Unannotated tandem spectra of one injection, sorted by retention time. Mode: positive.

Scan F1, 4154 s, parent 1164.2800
{"Mz": [297.337, 325.367, 550.587, 564.637, 580.639, 581.642, 582.645, 583.649, 584.651, 634.680],
 "rel_int": [2, 2, 3, 1, 16, 62, 100, 65, 17, 2]}

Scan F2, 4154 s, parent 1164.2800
{"Mz": [580.860, 581.852, 582.833, 583.833, 584.823],
 "rel_int": [17, 66, 100, 68, 19]}

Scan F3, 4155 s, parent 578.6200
{"Mz": [96.962, 116.115, 154.182, 156.125, 283.934, 325.041, 356.384, 394.403, 578.621],
 "rel_int": [4, 4, 4, 5, 4, 4, 5, 6, 100]}

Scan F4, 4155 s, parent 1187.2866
{"Mz": [295.290, 356.383, 377.424, 550.580, 580.639, 581.657, 607.658, 608.669, 615.735, 707.589],
 "rel_int": [5, 6, 5, 7, 90, 5, 12, 100, 5, 5]}

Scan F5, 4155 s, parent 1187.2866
{"Mz": [580.824, 581.807, 582.851, 606.867, 607.907, 608.880, 610.072, 636.830],
 "rel_int": [73, 13, 4, 6, 12, 100, 1, 1]}

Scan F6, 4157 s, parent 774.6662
{"Mz": [441.520, 580.892, 589.867, 633.833, 717.038, 717.944, 725.743, 756.052, 757.033, 757.986],
 "rel_int": [9, 100, 2, 2, 2, 2, 2, 13, 19, 2]}

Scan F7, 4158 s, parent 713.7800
{"Mz": [109.101, 123.117, 132.138, 133.142, 580.639, 581.642, 582.645],
 "rel_int": [1, 1, 19, 7, 7, 49, 100]}

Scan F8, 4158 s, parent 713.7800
{"Mz": [580.903, 581.886, 582.854, 583.524, 655.864, 657.901, 695.004, 695.941],
 "rel_int": [20, 100, 73, 2, 2, 1, 1, 4]}

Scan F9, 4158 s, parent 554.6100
{"Mz": [296.331, 297.335, 298.338, 300.326, 301.329, 535.601, 536.604, 554.615],
 "rel_int": [24, 32, 4, 3, 3, 16, 5, 100]}

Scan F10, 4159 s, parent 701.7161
{"Mz": [267.329, 309.351, 365.411, 582.844, 583.826, 584.830, 645.962, 665.837, 682.871, 683.912],
 "rel_int": [7, 8, 8, 7, 18, 8, 6, 11, 7, 100]}

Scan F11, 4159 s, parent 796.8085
{"Mz": [111.117, 113.060, 131.070, 184.074, 581.633, 628.492, 683.552, 684.555, 739.611, 740.617],
 "rel_int": [3, 6, 10, 5, 3, 7, 21, 100, 5, 77]}

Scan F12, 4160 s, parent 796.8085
{"Mz": [523.644, 551.803, 655.883, 683.819, 684.796, 740.027, 740.872, 741.661, 763.804, 779.076],
 "rel_int": [1, 1, 2, 2, 9, 12, 100, 3, 1, 5]}

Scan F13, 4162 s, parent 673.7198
{"Mz": [477.755, 505.781, 589.880, 613.818, 615.938, 617.628, 637.856, 654.918, 655.933, 656.806],
 "rel_int": [3, 4, 4, 4, 7, 6, 8, 12, 100, 6]}

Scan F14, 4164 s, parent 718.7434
{"Mz": [184.158, 577.703, 660.988, 662.893, 683.016, 684.035, 686.997, 699.960, 700.969, 701.943],
 "rel_int": [2, 18, 2, 5, 4, 7, 4, 8, 31, 100]}

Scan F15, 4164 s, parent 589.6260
{"Mz": [505.871, 571.827],
 "rel_int": [39, 100]}

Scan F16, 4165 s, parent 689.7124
{"Mz": [576.863, 613.904, 629.933, 631.963, 632.828, 633.770, 653.896, 670.910, 671.937, 672.920],
 "rel_int": [4, 4, 6, 12, 6, 16, 24, 19, 100, 5]}

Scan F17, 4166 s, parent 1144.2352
{"Mz": [529.822, 557.632, 564.831, 580.715, 864.298, 1026.217, 1070.651, 1103.686, 1112.538, 1126.376],
 "rel_int": [22, 26, 84, 100, 20, 28, 33, 47, 19, 56]}

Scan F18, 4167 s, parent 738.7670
{"Mz": [580.856, 606.958, 607.861, 680.916, 682.918, 685.910, 704.004, 720.064, 720.928, 721.930],
 "rel_int": [31, 11, 42, 17, 18, 13, 26, 15, 100, 23]}

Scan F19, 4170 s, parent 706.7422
{"Mz": [184.135, 622.896, 633.814, 653.885, 671.039, 671.904, 672.881, 687.946, 688.934, 689.912],
 "rel_int": [5, 10, 5, 11, 8, 100, 6, 15, 51, 34]}

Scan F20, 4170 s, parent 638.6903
{"Mz": [95.086, 97.101, 109.102, 123.117, 135.116, 328.356, 339.386, 353.399, 357.392, 358.396],
 "rel_int": [93, 71, 60, 100, 70, 74, 59, 81, 95, 63]}

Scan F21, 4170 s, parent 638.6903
{"Mz": [383.463, 575.849, 581.614, 583.729, 591.936, 603.984, 604.860, 620.900, 621.832, 622.775],
 "rel_int": [20, 36, 13, 21, 13, 12, 10, 25, 100, 48]}

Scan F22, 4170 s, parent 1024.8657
{"Mz": [464.523, 543.703, 561.716, 589.755, 606.834, 686.796, 714.760, 784.812, 1006.596, 1007.230],
 "rel_int": [67, 7, 100, 3, 3, 36, 17, 16, 4, 12]}

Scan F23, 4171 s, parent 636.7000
{"Mz": [520.789, 575.829, 576.897, 606.947, 617.883, 618.905, 619.836],
 "rel_int": [8, 13, 4, 15, 7, 100, 23]}

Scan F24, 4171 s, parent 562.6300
{"Mz": [563.029],
 "rel_int": [100]}

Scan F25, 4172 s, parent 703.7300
{"Mz": [184.111, 631.868, 645.861, 646.919, 647.847, 667.984, 672.013, 684.966, 685.939, 686.905],
 "rel_int": [7, 27, 6, 4, 17, 17, 20, 35, 100, 10]}

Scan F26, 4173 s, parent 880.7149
{"Mz": [197.241, 597.614, 598.776, 599.733, 600.765, 796.879, 846.007, 862.004, 863.071, 863.952],
 "rel_int": [16, 23, 16, 48, 46, 11, 22, 24, 67, 100]}

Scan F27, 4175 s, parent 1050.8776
{"Mz": [464.548, 465.543, 569.760, 587.742, 632.893, 712.860, 740.772, 784.853, 1032.551, 1033.234],
 "rel_int": [56, 2, 6, 100, 3, 32, 15, 16, 3, 9]}

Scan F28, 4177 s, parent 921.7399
{"Mz": [552.851, 575.719, 576.747, 580.935, 599.737, 600.714, 602.847, 903.167, 904.057, 905.062],
 "rel_int": [25, 30, 29, 73, 35, 33, 29, 20, 49, 100]}

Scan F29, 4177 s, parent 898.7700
{"Mz": [95.086, 109.101, 123.117, 125.000, 184.073, 263.238, 264.240, 599.502, 600.506, 601.510],
 "rel_int": [9, 5, 4, 3, 100, 4, 3, 7, 20, 22]}

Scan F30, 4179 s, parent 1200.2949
{"Mz": [580.842, 596.698, 597.728, 598.801, 613.711, 620.891, 621.953, 641.817, 1140.562, 1182.470],
 "rel_int": [42, 24, 10, 10, 34, 100, 12, 14, 14, 19]}

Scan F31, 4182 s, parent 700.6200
{"Mz": [364.420, 580.828, 581.844, 582.836, 583.830, 641.893, 642.770, 681.897, 682.911, 683.807],
 "rel_int": [3, 4, 31, 100, 33, 2, 4, 15, 21, 55]}

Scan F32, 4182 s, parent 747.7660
{"Mz": [184.142, 553.915, 606.847, 621.044, 687.961, 691.847, 712.028, 729.144, 730.005, 731.019],
 "rel_int": [6, 3, 17, 3, 4, 7, 10, 14, 100, 10]}

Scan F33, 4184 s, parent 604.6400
{"Mz": [547.818, 576.889, 585.919, 586.901, 587.857],
 "rel_int": [6, 7, 13, 100, 5]}

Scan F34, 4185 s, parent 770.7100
{"Mz": [497.599, 523.646, 524.673, 525.643, 551.765, 552.693, 553.675, 629.720, 752.036, 752.971],
 "rel_int": [56, 24, 76, 100, 5, 14, 20, 4, 8, 12]}

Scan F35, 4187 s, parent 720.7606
{"Mz": [184.205, 661.041, 663.931, 664.849, 667.982, 685.067, 685.967, 702.081, 703.075, 703.969],
 "rel_int": [4, 4, 10, 7, 6, 5, 30, 18, 64, 100]}

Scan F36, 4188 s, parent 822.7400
{"Mz": [95.086, 298.309, 522.458, 523.460, 550.491, 551.491, 577.507, 590.659, 636.664, 822.736],
 "rel_int": [11, 12, 18, 16, 11, 16, 12, 48, 100, 10]}

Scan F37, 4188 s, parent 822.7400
{"Mz": [521.700, 522.691, 523.687, 549.716, 550.723, 551.722, 576.762, 577.743, 605.790, 806.011],
 "rel_int": [34, 100, 100, 35, 75, 96, 61, 85, 18, 62]}

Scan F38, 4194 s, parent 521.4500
{"Mz": [123.144, 135.157, 137.097, 163.212, 238.057, 286.225, 447.696, 465.702, 502.805, 503.689],
 "rel_int": [64, 74, 44, 27, 21, 18, 62, 14, 28, 100]}

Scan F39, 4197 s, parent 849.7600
{"Mz": [548.699, 549.663, 550.644, 576.722, 577.708, 578.679, 597.710, 793.974, 832.046, 832.965],
 "rel_int": [35, 69, 54, 55, 100, 85, 22, 19, 21, 58]}

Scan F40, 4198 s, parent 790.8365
{"Mz": [605.793, 606.807, 731.125, 732.995, 733.908, 734.964, 755.101, 772.114, 773.094, 774.018],
 "rel_int": [100, 4, 3, 4, 3, 9, 5, 21, 68, 18]}

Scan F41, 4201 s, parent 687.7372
{"Mz": [477.675, 561.772, 603.894, 629.836, 631.793, 645.854, 651.895, 668.922, 669.915, 670.938],
 "rel_int": [8, 7, 9, 8, 9, 8, 7, 15, 100, 5]}

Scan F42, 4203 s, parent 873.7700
{"Mz": [548.651, 573.662, 574.703, 575.685, 576.687, 601.739, 602.727, 838.958, 856.015, 857.006],
 "rel_int": [12, 51, 75, 50, 81, 38, 78, 13, 18, 100]}

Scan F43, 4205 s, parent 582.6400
{"Mz": [563.926, 564.934],
 "rel_int": [100, 13]}

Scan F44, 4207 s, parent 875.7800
{"Mz": [571.752, 575.672, 576.682, 577.766, 578.703, 603.724, 604.727, 619.591, 858.098, 858.976],
 "rel_int": [32, 55, 71, 57, 41, 45, 33, 30, 49, 100]}

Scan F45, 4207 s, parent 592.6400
{"Mz": [270.449, 298.484, 326.517, 338.539, 354.568, 382.623, 574.882],
 "rel_int": [53, 64, 67, 55, 100, 94, 94]}

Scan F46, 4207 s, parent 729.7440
{"Mz": [505.688, 533.740, 547.718, 561.801, 603.856, 645.910, 673.908, 693.958, 710.980, 711.979],
 "rel_int": [10, 9, 9, 9, 9, 9, 9, 11, 13, 100]}

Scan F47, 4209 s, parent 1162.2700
{"Mz": [268.299, 563.630, 580.639, 581.641, 582.645],
 "rel_int": [1, 1, 48, 100, 49]}

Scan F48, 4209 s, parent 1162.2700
{"Mz": [580.843, 581.826, 582.816, 583.492],
 "rel_int": [51, 100, 52, 2]}

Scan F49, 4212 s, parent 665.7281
{"Mz": [227.267, 609.562, 630.873, 646.945, 647.888, 648.925],
 "rel_int": [10, 42, 10, 43, 100, 36]}

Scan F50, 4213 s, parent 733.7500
{"Mz": [156.132, 184.101, 578.817, 620.845, 677.775, 697.061, 697.988, 714.959, 715.975, 716.951],
 "rel_int": [14, 13, 13, 16, 43, 11, 11, 54, 100, 21]}

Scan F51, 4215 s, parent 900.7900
{"Mz": [576.660, 599.690, 600.713, 601.701, 602.706, 603.710, 865.983, 882.231, 883.175, 884.011],
 "rel_int": [4, 8, 24, 31, 33, 33, 6, 6, 36, 100]}

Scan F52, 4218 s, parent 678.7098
{"Mz": [324.112, 408.678, 590.859, 594.896, 622.949, 644.000, 650.974, 659.934, 660.914, 661.846],
 "rel_int": [44, 5, 14, 10, 5, 4, 4, 66, 100, 31]}

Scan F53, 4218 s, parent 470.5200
{"Mz": [338.378, 339.381, 340.387, 341.396, 342.400, 356.388, 357.392, 358.395, 425.492, 470.520],
 "rel_int": [21, 65, 32, 32, 11, 24, 81, 33, 4, 100]}

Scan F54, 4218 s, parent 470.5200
{"Mz": [359.213, 413.695, 425.689, 426.709],
 "rel_int": [22, 16, 100, 23]}

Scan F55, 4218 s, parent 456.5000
{"Mz": [300.326, 301.329, 302.332, 311.350, 312.352, 338.381, 339.382, 340.384, 368.417, 410.462],
 "rel_int": [27, 100, 93, 4, 4, 4, 10, 11, 5, 3]}

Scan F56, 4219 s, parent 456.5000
{"Mz": [303.275, 326.798, 341.335, 358.378, 367.706, 372.692, 385.664, 386.668, 399.656, 438.419],
 "rel_int": [71, 12, 25, 39, 100, 13, 36, 17, 30, 62]}

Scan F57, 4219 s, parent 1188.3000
{"Mz": [296.331, 352.394, 580.639, 581.642, 582.644, 590.657, 594.654, 606.654, 607.658, 608.669],
 "rel_int": [3, 3, 84, 14, 6, 2, 100, 7, 13, 90]}

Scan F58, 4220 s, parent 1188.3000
{"Mz": [580.864, 581.865, 582.867, 594.899, 595.633, 606.898, 607.885, 608.866, 609.499, 636.912],
 "rel_int": [90, 15, 7, 100, 4, 7, 15, 94, 5, 1]}

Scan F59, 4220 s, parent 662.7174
{"Mz": [564.806, 604.873, 627.946, 643.969, 644.900, 645.885],
 "rel_int": [54, 10, 11, 19, 100, 54]}

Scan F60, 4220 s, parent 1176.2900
{"Mz": [106.910, 352.388, 577.644, 580.639, 581.642, 582.646, 594.654, 595.658, 596.661, 1163.047],
 "rel_int": [2, 2, 2, 48, 91, 47, 53, 100, 47, 2]}

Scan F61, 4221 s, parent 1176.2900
{"Mz": [580.841, 581.846, 582.837, 583.810, 594.882, 595.868, 596.828, 597.580, 1158.310, 1176.297],
 "rel_int": [48, 96, 49, 2, 49, 100, 52, 3, 2, 4]}

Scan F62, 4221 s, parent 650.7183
{"Mz": [311.343, 398.669, 590.866, 606.952, 620.940, 632.119, 632.969, 633.899],
 "rel_int": [4, 17, 5, 4, 4, 9, 72, 100]}

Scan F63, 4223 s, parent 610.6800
{"Mz": [352.661, 592.002, 592.927],
 "rel_int": [10, 100, 8]}

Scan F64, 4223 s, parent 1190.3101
{"Mz": [352.393, 580.639, 581.642, 582.646, 594.653, 595.658, 596.660, 608.670, 609.673, 610.677],
 "rel_int": [3, 52, 97, 46, 4, 10, 4, 45, 100, 53]}

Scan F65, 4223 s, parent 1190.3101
{"Mz": [580.889, 581.875, 582.882, 594.886, 595.890, 596.893, 608.916, 609.918, 610.885, 611.808],
 "rel_int": [47, 91, 43, 5, 11, 5, 49, 100, 53, 2]}

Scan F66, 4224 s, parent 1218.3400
{"Mz": [296.332, 297.333, 352.393, 353.394, 591.660, 608.670, 609.674, 610.677, 611.690],
 "rel_int": [2, 1, 1, 1, 2, 46, 100, 52, 1]}

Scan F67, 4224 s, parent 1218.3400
{"Mz": [591.993, 609.305, 610.034, 610.817, 611.947],
 "rel_int": [1, 100, 86, 43, 3]}

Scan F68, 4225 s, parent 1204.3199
{"Mz": [296.330, 297.336, 352.392, 577.650, 594.655, 595.658, 596.661, 608.670, 609.674, 610.677],
 "rel_int": [2, 2, 3, 2, 54, 100, 48, 50, 100, 54]}

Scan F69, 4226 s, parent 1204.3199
{"Mz": [577.920, 594.884, 595.889, 596.885, 597.738, 608.895, 609.897, 610.909, 611.822],
 "rel_int": [1, 45, 94, 48, 1, 47, 100, 47, 3]}

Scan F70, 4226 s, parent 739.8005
{"Mz": [132.138, 133.141, 296.331, 591.663, 608.669, 609.673],
 "rel_int": [16, 3, 1, 2, 18, 100]}

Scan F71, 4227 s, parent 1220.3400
{"Mz": [296.331, 297.334, 352.394, 353.397, 592.665, 608.670, 609.673, 610.677, 611.680, 612.684],
 "rel_int": [8, 11, 7, 11, 7, 15, 64, 100, 66, 16]}

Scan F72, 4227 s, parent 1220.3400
{"Mz": [608.962, 609.961, 610.930, 611.906, 612.889, 613.643],
 "rel_int": [18, 70, 100, 67, 15, 1]}

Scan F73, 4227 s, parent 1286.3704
{"Mz": [300.326, 323.330, 324.334, 356.390, 608.669, 609.672, 678.707, 679.708, 1160.346, 1263.553],
 "rel_int": [6, 100, 35, 6, 50, 44, 19, 16, 3, 3]}

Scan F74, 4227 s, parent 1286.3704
{"Mz": [608.863, 609.889, 677.946, 678.976, 679.940, 680.874, 1269.468],
 "rel_int": [19, 18, 2, 100, 98, 3, 2]}

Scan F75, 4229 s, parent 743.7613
{"Mz": [309.384, 491.659, 575.666, 610.997, 611.903, 612.850, 685.963, 687.859, 707.959, 725.950],
 "rel_int": [6, 6, 6, 10, 25, 20, 10, 8, 14, 100]}

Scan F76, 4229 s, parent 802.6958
{"Mz": [606.945, 608.906, 744.048, 746.037, 746.969, 757.183, 770.312, 784.101, 785.079, 786.086],
 "rel_int": [15, 100, 5, 18, 91, 7, 4, 7, 86, 7]}

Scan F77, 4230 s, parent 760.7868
{"Mz": [184.118, 184.832, 504.512, 702.937, 704.929, 725.132, 725.989, 742.034, 743.020, 743.989],
 "rel_int": [95, 7, 6, 7, 17, 7, 20, 19, 100, 94]}

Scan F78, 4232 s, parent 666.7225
{"Mz": [485.725, 570.888, 603.858, 606.662, 611.947, 632.120, 632.922, 648.997, 649.936, 650.850],
 "rel_int": [10, 11, 47, 11, 34, 11, 14, 27, 100, 33]}

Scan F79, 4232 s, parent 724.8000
{"Mz": [117.139, 173.098, 201.127, 202.131, 205.849, 219.138, 353.120, 420.500, 607.660, 669.540],
 "rel_int": [100, 6, 68, 21, 3, 7, 4, 4, 5, 5]}

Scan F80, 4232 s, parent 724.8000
{"Mz": [158.186, 607.999, 608.972, 669.790, 688.955, 690.031, 695.417, 705.980, 707.016, 707.927],
 "rel_int": [12, 49, 40, 72, 14, 46, 10, 21, 100, 81]}

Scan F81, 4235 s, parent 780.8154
{"Mz": [390.444, 716.012, 721.826, 724.882, 728.078, 745.306, 746.030, 762.317, 763.048, 764.067],
 "rel_int": [36, 25, 23, 20, 18, 24, 59, 36, 100, 35]}

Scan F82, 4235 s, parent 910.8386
{"Mz": [577.732, 589.721, 591.850, 611.758, 637.785, 651.772, 876.038, 892.125, 893.104, 894.038],
 "rel_int": [36, 27, 11, 41, 44, 16, 100, 12, 19, 58]}

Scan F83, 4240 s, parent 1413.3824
{"Mz": [608.873, 708.093, 805.140, 806.130, 809.975, 826.924, 853.296, 1116.626, 1317.084, 1396.770],
 "rel_int": [22, 14, 96, 100, 22, 20, 37, 17, 38, 13]}

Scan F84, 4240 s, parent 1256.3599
{"Mz": [608.956, 613.766, 648.934, 652.801, 653.852, 669.952, 695.972, 697.895, 706.715, 1206.944],
 "rel_int": [39, 24, 100, 72, 30, 79, 30, 49, 37, 92]}

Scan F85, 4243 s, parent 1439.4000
{"Mz": [796.300, 814.978, 833.220, 852.113, 854.088, 865.945, 879.790, 1183.532, 1421.860, 1422.760],
 "rel_int": [5, 5, 100, 5, 8, 5, 12, 6, 10, 11]}

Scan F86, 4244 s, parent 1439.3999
{"Mz": [610.838, 701.861, 808.808, 900.054, 1012.460, 1077.005, 1195.321, 1388.322, 1403.646, 1421.706],
 "rel_int": [85, 50, 53, 75, 65, 51, 69, 52, 65, 100]}

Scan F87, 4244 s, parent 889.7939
{"Mz": [575.792, 589.745, 590.772, 591.852, 604.831, 617.878, 834.002, 871.353, 872.283, 873.123],
 "rel_int": [23, 28, 46, 29, 22, 21, 32, 55, 91, 100]}

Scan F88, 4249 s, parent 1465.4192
{"Mz": [547.378, 789.222, 859.281, 863.950, 880.069, 906.301, 1200.332, 1406.015, 1431.825, 1434.581],
 "rel_int": [67, 60, 100, 64, 66, 69, 67, 75, 70, 68]}

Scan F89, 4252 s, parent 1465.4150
{"Mz": [580.933, 835.847, 985.141, 1158.160, 1179.460, 1183.406, 1259.398, 1273.789, 1417.393, 1447.346],
 "rel_int": [70, 100, 70, 55, 63, 57, 54, 52, 60, 56]}

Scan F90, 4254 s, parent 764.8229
{"Mz": [608.904, 689.011, 689.996, 708.848, 709.755, 711.929, 729.919, 746.005, 746.991, 747.982],
 "rel_int": [13, 5, 9, 7, 9, 15, 53, 9, 76, 100]}

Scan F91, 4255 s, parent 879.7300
{"Mz": [575.740, 577.737, 579.742, 597.702, 599.733, 623.718, 625.727, 823.057, 823.960, 862.104],
 "rel_int": [9, 8, 7, 100, 39, 34, 36, 9, 29, 10]}

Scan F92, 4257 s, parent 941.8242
{"Mz": [641.791, 642.781, 882.122, 885.084, 885.999, 896.313, 906.184, 923.201, 924.142, 925.040],
 "rel_int": [4, 5, 15, 8, 27, 6, 14, 44, 100, 23]}

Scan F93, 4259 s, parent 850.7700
{"Mz": [549.723, 550.746, 551.726, 552.735, 553.756, 576.762, 577.765, 578.776, 579.750, 833.955],
 "rel_int": [24, 52, 63, 45, 41, 66, 100, 76, 90, 30]}

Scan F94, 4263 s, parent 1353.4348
{"Mz": [608.977, 725.741, 747.033, 766.829, 767.905, 769.010, 793.850, 821.971, 1294.569, 1336.465],
 "rel_int": [24, 29, 100, 27, 45, 29, 30, 20, 36, 61]}

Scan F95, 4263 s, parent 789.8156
{"Mz": [95.085, 109.101, 123.117, 124.999, 184.073, 185.077, 312.325, 536.613, 771.820],
 "rel_int": [4, 7, 4, 4, 100, 17, 4, 6, 4]}

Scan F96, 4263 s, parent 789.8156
{"Mz": [184.150, 553.836, 730.151, 732.000, 733.929, 754.104, 754.980, 771.079, 772.049, 773.132],
 "rel_int": [13, 5, 6, 7, 18, 11, 5, 39, 100, 23]}

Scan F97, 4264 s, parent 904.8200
{"Mz": [603.717, 604.756, 605.726, 606.743, 607.758, 623.696, 625.740, 870.048, 887.302, 888.066],
 "rel_int": [50, 58, 65, 43, 23, 61, 28, 18, 27, 100]}

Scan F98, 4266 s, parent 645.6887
{"Mz": [463.747, 477.764, 505.758, 519.771, 533.786, 547.770, 561.892, 575.887, 589.738, 627.846],
 "rel_int": [9, 13, 10, 10, 11, 11, 14, 12, 14, 100]}

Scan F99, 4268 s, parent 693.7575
{"Mz": [600.813, 606.989, 609.022, 623.141, 633.944, 648.014, 663.989, 675.013, 675.951, 676.950],
 "rel_int": [8, 14, 19, 9, 7, 6, 7, 42, 87, 100]}

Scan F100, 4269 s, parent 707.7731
{"Mz": [577.943, 608.879, 620.037, 623.008, 648.019, 654.988, 673.036, 688.991, 690.009, 690.914],
 "rel_int": [19, 8, 14, 8, 11, 9, 16, 53, 100, 53]}

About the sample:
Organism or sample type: Homo sapiens
Mass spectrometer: LTQ Orbitrap Velos
Preparation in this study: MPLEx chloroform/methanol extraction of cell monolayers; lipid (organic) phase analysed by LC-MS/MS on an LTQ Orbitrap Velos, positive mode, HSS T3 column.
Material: primary human airway epithelial cells
Time: 24 h
Method: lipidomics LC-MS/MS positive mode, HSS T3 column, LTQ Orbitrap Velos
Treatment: mock infection
Title: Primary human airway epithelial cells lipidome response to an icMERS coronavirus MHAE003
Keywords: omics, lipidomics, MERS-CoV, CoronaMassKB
